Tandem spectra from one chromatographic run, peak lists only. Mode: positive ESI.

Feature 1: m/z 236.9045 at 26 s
69.9352=7
113.6870=100

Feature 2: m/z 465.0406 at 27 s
122.9231=12
136.9390=9
136.9509=3
166.9481=9
219.0317=7
299.0479=5
344.8529=3
359.7229=3
381.0796=100
381.7440=2
384.2033=6
419.0353=18

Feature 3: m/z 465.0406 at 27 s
99.8999=4
136.9388=100
136.9872=7
171.8836=10
178.9518=77
178.9797=11
179.0143=4
319.1512=26
319.1794=5

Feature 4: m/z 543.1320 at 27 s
201.2522=5
202.8980=2
376.9313=23
381.0800=49
383.0827=24
539.7021=6
540.4808=5
543.1320=100

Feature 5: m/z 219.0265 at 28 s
155.0786=44
155.1347=3
161.1076=100
161.1336=14
161.1687=7

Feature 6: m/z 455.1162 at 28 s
78.0286=5
112.8959=100
112.9471=6
113.0305=10
128.0812=18

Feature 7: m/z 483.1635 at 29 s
285.1082=63
285.1894=3
322.9492=20
407.0099=16
407.0497=3
450.2704=2
452.1287=10
483.1613=100

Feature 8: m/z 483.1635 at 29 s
170.0309=64
237.0234=100
237.0568=9
237.0840=10
238.1334=12
308.9577=54
308.9997=5
386.8732=7
446.4448=20

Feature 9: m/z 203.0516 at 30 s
40.9861=11
41.0371=6
44.0474=18
53.9941=38
55.0536=100
55.0821=9
61.0688=20
68.0474=42
68.9819=57
69.0101=3
79.0000=56
79.0407=2
79.0544=4
82.0637=62
88.0468=100
88.0937=7
94.9951=21
136.0503=8

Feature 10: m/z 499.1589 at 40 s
98.9735=4
125.0216=14
125.0601=1
133.0998=8
194.0537=7
203.0549=10
217.0221=1
218.1011=2
219.0160=7
245.0480=17
246.0417=1
247.0330=17
247.1107=1
261.0274=25
261.1017=1
275.0608=9
277.0388=1
304.0621=1
313.9091=7
319.0492=11
319.1087=2
319.3811=5
320.0490=3
320.1361=8
337.0592=11
337.0910=1
381.0203=5
382.4110=2
443.1852=1
455.1936=10
468.1918=10
468.2359=1
475.0526=11
475.1543=1
499.1590=100

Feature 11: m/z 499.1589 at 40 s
62.9798=37
62.9957=6
77.0367=44
85.0280=96
125.0088=27
127.0240=26
133.0598=8
139.0210=12
155.0167=8
167.0183=100
169.0357=24
172.0957=8
173.1391=38
179.0138=6
183.1145=21
186.0587=16
192.0686=17
199.0361=41
199.0760=5
202.1223=48
212.1110=37
227.8218=8
228.1297=11
229.0234=19
232.2821=12
247.0455=7
257.0520=19
261.1457=5
264.1605=35
289.0508=17
290.1505=39
300.3008=9
317.1118=34
357.9146=9
357.9804=10
397.1061=8

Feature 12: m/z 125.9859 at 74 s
40.9694=100
44.1112=11
44.1208=3

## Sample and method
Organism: Thapsia garganica
Preparation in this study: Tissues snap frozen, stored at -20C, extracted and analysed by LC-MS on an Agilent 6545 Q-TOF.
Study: Thapsia Chemical Defense
